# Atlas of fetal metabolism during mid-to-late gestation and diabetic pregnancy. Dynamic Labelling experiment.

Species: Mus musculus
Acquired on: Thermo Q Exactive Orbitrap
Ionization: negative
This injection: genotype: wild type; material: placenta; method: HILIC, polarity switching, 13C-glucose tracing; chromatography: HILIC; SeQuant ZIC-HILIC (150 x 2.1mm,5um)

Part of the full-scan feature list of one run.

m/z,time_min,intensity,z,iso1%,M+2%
132.0553,6.20,5.8e4,-,-,-
100.0390,6.20,5.3e4,-,-,-
300.1197,6.20,5.3e4,-,-,-
481.1789,6.20,4.8e4,-,-,-
320.0742,6.20,4.6e4,-,-,-
134.0345,6.20,3.5e4,-,-,-
158.0420,6.25,1.1e5,-,-,-
265.9912,6.25,8.0e4,-,-,-
310.0773,6.25,7.6e4,-,-,-
207.9884,6.31,9.8e4,-,-,-
383.0885,6.31,9.5e4,-,-,-
435.1718,6.31,3.8e4,-,-,-
81.9514,6.35,1.1e5,-,-,-
263.9552,6.35,1.0e5,-,-,-
80.9638,6.35,1.0e5,-,-,-
298.0228,6.35,8.7e4,-,-,-
140.0699,6.35,6.7e4,-,-,-
808.1169,6.35,6.2e4,-,-,-
337.0898,6.35,6.1e4,-,-,-
231.0974,6.35,4.9e4,-,-,-
374.2433,6.35,4.1e4,-,-,-
112.0390,6.35,4.0e4,-,-,-
183.9662,6.35,3.0e4,-,-,-
228.0630,6.40,1.2e5,-,-,-
329.0238,6.40,1.2e5,-,-,-
316.0333,6.40,1.0e5,-,-,-
279.9292,6.40,7.8e4,-,-,-
162.9563,6.40,7.7e4,-,-,-
285.9372,6.40,6.6e4,-,-,-
159.0649,6.40,5.1e4,-,-,-
197.9387,6.40,4.1e4,-,-,-
361.8747,6.46,1.1e5,-,-,-
226.9952,6.46,7.0e4,-,-,-
152.0009,6.46,4.0e4,-,-,-
256.0485,6.46,2.9e4,-,-,-
187.0906,6.51,1.3e5,-,-,-
137.0341,6.51,1.2e5,-,-,-
110.0710,6.51,1.0e5,-,-,-
155.0577,6.51,7.1e4,-,-,-
136.0502,6.51,6.5e4,-,-,-
219.0265,6.51,5.6e4,-,-,-
194.0150,6.51,4.3e4,-,-,-
313.9554,6.51,4.3e4,-,-,-
116.9535,6.51,3.3e4,-,-,-
152.0338,6.51,3.2e4,-,-,-
150.0658,6.51,3.0e4,-,-,-
123.0549,6.51,2.9e4,-,-,-
107.0492,6.51,2.8e4,-,-,-
122.9661,6.57,1.3e5,-,-,-
331.5540,6.57,1.0e5,-,-,-
172.9565,6.57,1.0e5,-,-,-
140.9382,6.57,8.5e4,-,-,-
178.9326,6.57,8.0e4,-,-,-
154.9459,6.57,7.7e4,-,-,-
329.9289,6.57,7.5e4,-,-,-
244.9049,6.57,7.0e4,-,-,-
112.9866,6.57,6.5e4,-,-,-
132.8663,6.57,5.1e4,-,-,-
269.8793,6.57,5.1e4,-,-,-
262.8770,6.57,4.6e4,-,-,-
232.9236,6.57,4.6e4,-,-,-
72.9917,6.57,4.3e4,-,-,-
206.9102,6.57,3.4e4,-,-,-
208.9845,6.57,3.3e4,-,-,-
344.8224,6.57,2.9e4,-,-,-
113.0593,6.57,2.2e4,-,-,-
77.9682,6.57,2.0e4,-,-,-
168.0571,6.57,1.7e4,-,-,-
200.9407,6.63,1.2e5,-,-,-
245.0114,6.63,9.7e4,-,-,-
175.0297,6.63,7.9e4,-,-,-
480.7359,6.63,7.3e4,-,-,-
80.0104,6.63,4.1e4,-,-,-
552.6759,6.63,4.1e4,-,-,-
536.7021,6.63,3.9e4,-,-,-
634.6218,6.63,3.6e4,-,-,-
310.7928,6.63,3.6e4,-,-,-
396.1134,6.63,3.2e4,-,-,-
458.7540,6.63,3.1e4,-,-,-
206.0457,6.63,3.0e4,-,-,-
596.6659,6.63,2.7e4,-,-,-
134.9242,6.63,2.7e4,-,-,-
400.7886,6.63,2.6e4,-,-,-
166.0604,6.63,2.4e4,-,-,-
483.9664,6.68,1.3e5,-,-,-
496.7098,6.68,1.2e5,-,-,-
443.9481,6.68,1.1e5,-,-,-
498.7079,6.68,4.9e4,-,-,-
274.1767,6.68,3.7e4,-,-,-
238.8967,6.68,3.3e4,-,-,-
125.9584,6.68,3.0e4,-,-,-
78.9555,6.68,3.0e4,-,-,-
320.8424,6.73,8.5e4,-,-,-
159.0285,6.73,7.7e4,-,-,-
111.0186,6.73,5.2e4,-,-,-
254.6968,6.73,4.3e4,-,-,-
96.9877,6.73,4.0e4,-,-,-
266.0100,6.73,3.4e4,-,-,-
84.0077,6.73,2.4e4,-,-,-
193.0341,6.73,2.3e4,-,-,-
636.6197,6.73,2.3e4,-,-,-
184.9281,6.73,2.2e4,-,-,-
360.9213,6.79,1.3e5,-,-,-
146.0575,6.79,1.2e5,-,-,-
239.0760,6.79,1.1e5,-,-,-
458.8407,6.79,9.4e4,-,-,-
101.0706,6.79,9.3e4,-,-,-
245.0172,6.79,9.2e4,-,-,-
222.0196,6.79,9.1e4,-,-,-
149.0739,6.79,8.7e4,-,-,-
165.9898,6.79,8.3e4,-,-,-
161.9560,6.79,7.7e4,-,-,-
232.0095,6.79,5.8e4,-,-,-
442.8663,6.79,5.8e4,-,-,-
149.0440,6.79,5.7e4,-,-,-
378.8924,6.79,5.3e4,-,-,-
420.8849,6.79,5.2e4,-,-,-
107.0237,6.79,5.2e4,-,-,-
385.8956,6.79,4.2e4,-,-,-
230.0063,6.79,3.4e4,-,-,-
270.8478,6.79,2.9e4,-,-,-
700.0550,6.84,1.3e5,-,-,-
165.0179,6.84,1.3e5,-,-,-
346.0731,6.84,1.1e5,-,-,-
218.0659,6.84,9.8e4,-,-,-
543.0615,6.84,7.9e4,-,-,-
310.1134,6.84,7.6e4,-,-,-
793.9781,6.84,7.6e4,-,-,-
203.9071,6.84,6.6e4,-,-,-
145.0651,6.84,6.1e4,-,-,-
303.9654,6.84,3.5e4,-,-,-
392.7828,6.84,3.0e4,-,-,-
158.1253,6.84,2.8e4,-,-,-
536.7275,6.84,2.8e4,-,-,-
514.8063,6.84,2.8e4,-,-,-
134.9687,6.84,2.6e4,-,-,-
150.9456,6.84,2.4e4,-,-,-
554.6740,6.84,2.3e4,-,-,-
110.0232,6.84,2.2e4,-,-,-
182.9090,6.84,1.9e4,-,-,-
254.8708,6.89,1.2e5,-,-,-
162.9461,6.89,1.2e5,-,-,-
163.9774,6.89,1.1e5,-,-,-
210.8808,6.89,1.0e5,-,-,-
74.9664,6.89,1.0e5,-,-,-
432.7363,6.89,9.7e4,-,-,-
474.7279,6.89,8.2e4,-,-,-
383.8355,6.89,7.9e4,-,-,-
301.8900,6.89,7.3e4,-,-,-
118.9622,6.89,6.2e4,-,-,-
207.9668,6.89,6.1e4,-,-,-
102.0182,6.89,6.1e4,-,-,-
116.9538,6.89,5.2e4,-,-,-
245.9234,6.89,4.6e4,-,-,-
236.8699,6.89,4.4e4,-,-,-
116.9621,6.89,4.1e4,-,-,-
287.8512,6.89,3.8e4,-,-,-
476.7259,6.89,3.7e4,-,-,-
316.1332,6.89,3.2e4,-,-,-
438.7703,6.89,3.2e4,-,-,-
359.9318,6.89,2.0e4,-,-,-
357.7931,6.94,1.4e5,-,-,-
240.8564,6.94,1.3e5,-,-,-
360.7961,6.94,1.2e5,-,-,-
344.0306,6.94,1.1e5,-,-,-
436.7722,6.94,1.0e5,-,-,-
303.8250,6.94,9.8e4,-,-,-
194.9068,6.94,9.3e4,-,-,-
98.9472,6.94,8.5e4,-,-,-
514.6815,6.94,8.0e4,-,-,-
219.8810,6.94,6.8e4,-,-,-
341.8191,6.94,6.5e4,-,-,-
416.7625,6.94,6.3e4,-,-,-
181.0615,6.94,5.9e4,-,-,-
218.9128,6.94,5.8e4,-,-,-
110.0068,6.94,5.8e4,-,-,-
296.8228,6.94,4.7e4,-,-,-
359.7914,6.94,4.6e4,-,-,-
179.9282,6.94,4.4e4,-,-,-
568.6499,6.94,4.4e4,-,-,-
145.0495,6.94,4.3e4,-,-,-
612.6396,6.94,4.2e4,-,-,-
378.7680,6.94,4.2e4,-,-,-
423.7648,6.94,3.8e4,-,-,-
174.9228,6.94,3.7e4,-,-,-
317.8217,6.94,2.8e4,-,-,-
99.9244,6.94,2.7e4,-,-,-
97.9824,7.00,1.4e5,-,-,-
338.8140,7.00,1.1e5,-,-,-
307.1138,7.00,9.7e4,-,-,-
294.0949,7.00,8.3e4,-,-,-
100.9632,7.00,3.9e4,-,-,-
439.7385,7.00,3.6e4,-,-,-
131.9452,7.00,3.4e4,-,-,-
123.0470,7.00,3.3e4,-,-,-
459.8247,7.05,1.1e5,-,-,-
471.1034,7.05,1.1e5,-,-,-
331.1443,7.05,1.0e5,-,-,-
290.9072,7.10,1.3e5,-,-,-
222.9767,7.10,1.1e5,-,-,-
356.0507,7.10,9.2e4,-,-,-
290.1180,7.10,8.2e4,-,-,-
327.1308,7.10,7.9e4,-,-,-
124.9995,7.10,7.7e4,-,-,-
456.0068,7.10,7.6e4,-,-,-
114.0263,7.10,6.5e4,-,-,-
102.9425,7.10,5.6e4,-,-,-
320.8216,7.10,5.1e4,-,-,-
365.1341,7.10,4.8e4,-,-,-
167.0642,7.10,4.8e4,-,-,-
167.0100,7.10,4.3e4,-,-,-
158.9687,7.10,4.1e4,-,-,-
170.9688,7.10,3.7e4,-,-,-
290.0815,7.10,3.5e4,-,-,-
168.9895,7.10,2.6e4,-,-,-
308.9176,7.15,1.3e5,-,-,-
186.0272,7.15,1.3e5,-,-,-
366.1075,7.15,1.2e5,-,-,-
370.1133,7.15,1.2e5,1,32,-
405.8851,7.15,1.2e5,-,-,-
264.9278,7.15,1.2e5,-,-,-
361.8953,7.15,1.2e5,-,-,-
346.8729,7.15,1.1e5,-,-,-
181.0259,7.15,1.1e5,-,-,-
260.0225,7.15,1.1e5,-,-,-
225.9817,7.15,1.0e5,-,-,-
379.1441,7.15,9.7e4,-,-,-
321.1292,7.15,9.6e4,-,-,-
247.0925,7.15,9.2e4,-,-,-
345.9215,7.15,8.9e4,-,-,-
372.1294,7.15,8.5e4,-,-,-
252.9511,7.15,8.4e4,-,-,-
443.8397,7.15,8.1e4,-,-,-
367.9292,7.15,6.6e4,-,-,-
384.8289,7.15,6.5e4,-,-,-
302.1000,7.15,6.3e4,-,-,-
298.1131,7.15,6.0e4,-,-,-
128.9581,7.15,6.0e4,-,-,-
174.9763,7.15,5.9e4,-,-,-
230.9431,7.15,5.6e4,-,-,-
299.0999,7.15,5.3e4,-,-,-
312.8891,7.15,5.1e4,-,-,-
349.1605,7.15,5.1e4,-,-,-
248.9540,7.15,4.8e4,-,-,-
248.9152,7.15,4.6e4,-,-,-
170.1002,7.15,4.5e4,-,-,-
182.0648,7.15,4.1e4,-,-,-
376.1341,7.15,3.6e4,-,-,-
160.9398,7.15,3.3e4,-,-,-
95.0124,7.15,3.1e4,-,-,-
328.0365,7.21,1.3e5,-,-,-
344.8746,7.21,1.3e5,-,-,-
168.9531,7.21,1.1e5,-,-,-
266.0363,7.21,1.0e5,-,-,-
119.0335,7.21,1.0e5,-,-,-
126.0017,7.21,9.3e4,-,-,-
137.9879,7.21,8.6e4,-,-,-
143.0335,7.21,8.2e4,-,-,-
316.1449,7.21,7.6e4,-,-,-
427.8665,7.21,7.3e4,-,-,-
190.9884,7.21,6.9e4,-,-,-
246.9550,7.21,6.2e4,-,-,-
100.0013,7.21,6.1e4,-,-,-
285.1012,7.21,5.1e4,-,-,-
300.8847,7.21,4.8e4,-,-,-
90.0263,7.21,4.6e4,-,-,-
115.0297,7.21,4.1e4,-,-,-
161.9514,7.21,3.4e4,-,-,-
204.9065,7.26,1.2e5,-,-,-
215.0315,7.26,8.4e4,-,-,-
131.0334,7.26,7.7e4,-,-,-
270.8785,7.26,5.7e4,-,-,-
187.1075,7.26,4.6e4,-,-,-
286.1044,7.26,3.5e4,-,-,-
188.1028,7.31,1.1e5,-,-,-
117.9614,7.31,7.0e4,-,-,-
145.0968,7.31,5.7e4,-,-,-
264.1079,7.31,5.2e4,-,-,-
272.0533,7.36,1.2e5,-,-,-
291.9234,7.36,1.2e5,-,-,-
247.0385,7.36,1.0e5,-,-,-
363.8636,7.36,7.6e4,-,-,-
172.9949,7.36,5.5e4,-,-,-
142.0495,7.36,5.2e4,-,-,-
419.9259,7.36,4.3e4,-,-,-
343.9099,7.36,4.1e4,-,-,-
445.8089,7.36,3.9e4,-,-,-
353.0509,7.36,3.2e4,-,-,-
476.7258,7.36,3.2e4,-,-,-
202.1184,7.36,2.8e4,-,-,-
213.0158,7.36,2.5e4,-,-,-
155.9175,7.36,2.0e4,-,-,-
225.0982,7.41,1.2e5,-,-,-
196.9247,7.41,9.8e4,-,-,-
160.0003,7.41,7.8e4,-,-,-
267.9623,7.41,5.8e4,-,-,-
343.0900,7.41,5.7e4,-,-,-
203.9904,7.41,5.1e4,-,-,-
156.0287,7.41,4.9e4,-,-,-
260.8966,7.41,3.9e4,-,-,-
72.0077,7.41,3.5e4,-,-,-
389.9146,7.41,3.4e4,-,-,-
249.9879,7.41,3.2e4,-,-,-
310.7927,7.41,2.4e4,-,-,-
410.0973,7.41,2.2e4,-,-,-
236.0295,7.46,9.0e4,-,-,-
307.9700,7.46,8.9e4,-,-,-
140.0104,7.46,5.2e4,-,-,-
612.6396,7.46,3.0e4,-,-,-
568.6497,7.46,2.8e4,-,-,-
423.0287,7.46,2.3e4,-,-,-
298.0228,7.51,1.2e5,-,-,-
382.0991,7.51,4.2e4,-,-,-
316.0333,7.51,3.9e4,-,-,-
144.0764,7.51,3.5e4,-,-,-
634.6216,7.51,3.3e4,-,-,-
272.8370,7.51,3.0e4,-,-,-
650.5956,7.51,2.1e4,-,-,-
570.6476,7.51,1.7e4,-,-,-
205.1586,7.51,1.5e4,-,-,-
168.0417,7.57,7.0e4,-,-,-
115.0490,7.57,6.7e4,-,-,-
260.0063,7.57,5.8e4,-,-,-
95.9604,7.57,4.6e4,-,-,-
125.9584,7.57,4.1e4,-,-,-
152.9347,7.57,3.4e4,-,-,-
379.0636,7.57,3.1e4,-,-,-
596.6658,7.57,2.9e4,-,-,-
329.0291,7.57,2.6e4,-,-,-
327.9363,7.57,2.5e4,-,-,-
458.7543,7.57,2.4e4,-,-,-
118.9503,7.57,2.3e4,-,-,-
132.8663,7.57,2.3e4,-,-,-
250.0923,7.57,2.3e4,-,-,-
166.0603,7.57,2.3e4,-,-,-
90.9344,7.57,2.2e4,-,-,-
554.6741,7.57,2.2e4,-,-,-
636.6193,7.57,1.9e4,-,-,-
245.9905,7.57,1.5e4,-,-,-
152.0104,7.62,7.5e4,-,-,-
229.0819,7.62,2.9e4,-,-,-
306.0488,7.62,2.0e4,-,-,-
180.9506,7.62,1.9e4,-,-,-
214.0103,7.62,1.6e4,-,-,-
225.0637,7.62,1.5e4,-,-,-
177.0908,7.62,1.5e4,-,-,-
149.0445,7.62,1.3e4,-,-,-
252.0382,7.68,4.6e4,-,-,-
552.6760,7.68,4.3e4,-,-,-
480.1818,7.68,3.6e4,-,-,-
185.0555,7.68,3.5e4,-,-,-
372.0802,7.68,3.3e4,-,-,-
192.9879,7.68,3.0e4,-,-,-
316.1138,7.68,2.6e4,-,-,-
144.1097,7.68,1.4e4,-,-,-
208.9612,7.73,1.2e5,-,-,-
212.0431,7.73,9.0e4,-,-,-
312.0595,7.73,4.2e4,-,-,-
274.0328,7.73,3.6e4,-,-,-
196.0690,7.73,2.7e4,-,-,-
382.5491,7.73,2.0e4,-,-,-
479.7310,7.73,1.6e4,-,-,-
463.7570,7.73,1.5e4,-,-,-
598.6643,7.73,1.4e4,-,-,-
756.5590,7.73,1.3e4,-,-,-
211.0002,7.78,1.1e5,1,12,-
480.7359,7.78,8.7e4,-,-,-
253.0491,7.78,6.2e4,-,-,-
203.9840,7.78,5.7e4,-,-,-
498.7079,7.78,5.1e4,-,-,-
536.7023,7.78,4.0e4,-,-,-
123.9006,7.78,3.9e4,-,-,-
618.6475,7.78,3.5e4,-,-,-
596.0182,7.78,3.1e4,-,-,-
407.7909,7.78,2.2e4,-,-,-
221.1537,7.78,1.8e4,-,-,-
538.7004,7.78,1.8e4,-,-,-
94.9824,7.78,1.5e4,-,-,-
138.0546,7.78,1.2e4,-,-,-
398.7905,7.84,1.0e5,-,-,-
509.0801,7.84,8.3e4,-,-,-
173.0918,7.84,6.9e4,-,-,-
416.0253,7.84,5.6e4,-,-,-
171.0398,7.84,5.0e4,-,-,-
587.0547,7.84,4.3e4,-,-,-
482.7339,7.84,3.3e4,-,-,-
400.7887,7.84,3.1e4,-,-,-
602.6738,7.84,3.0e4,-,-,-
108.0111,7.84,2.3e4,-,-,-
620.6460,7.84,1.9e4,-,-,-
580.6918,7.84,1.7e4,-,-,-
545.7025,7.84,1.4e4,-,-,-
73.0281,7.89,1.2e5,-,-,-
360.9834,7.89,9.0e4,-,-,-
258.0376,7.89,7.1e4,-,-,-
154.0010,7.89,7.1e4,-,-,-
337.0545,7.89,3.9e4,-,-,-
520.7283,7.89,3.5e4,-,-,-
344.8220,7.89,3.0e4,-,-,-
326.0376,7.89,2.7e4,-,-,-
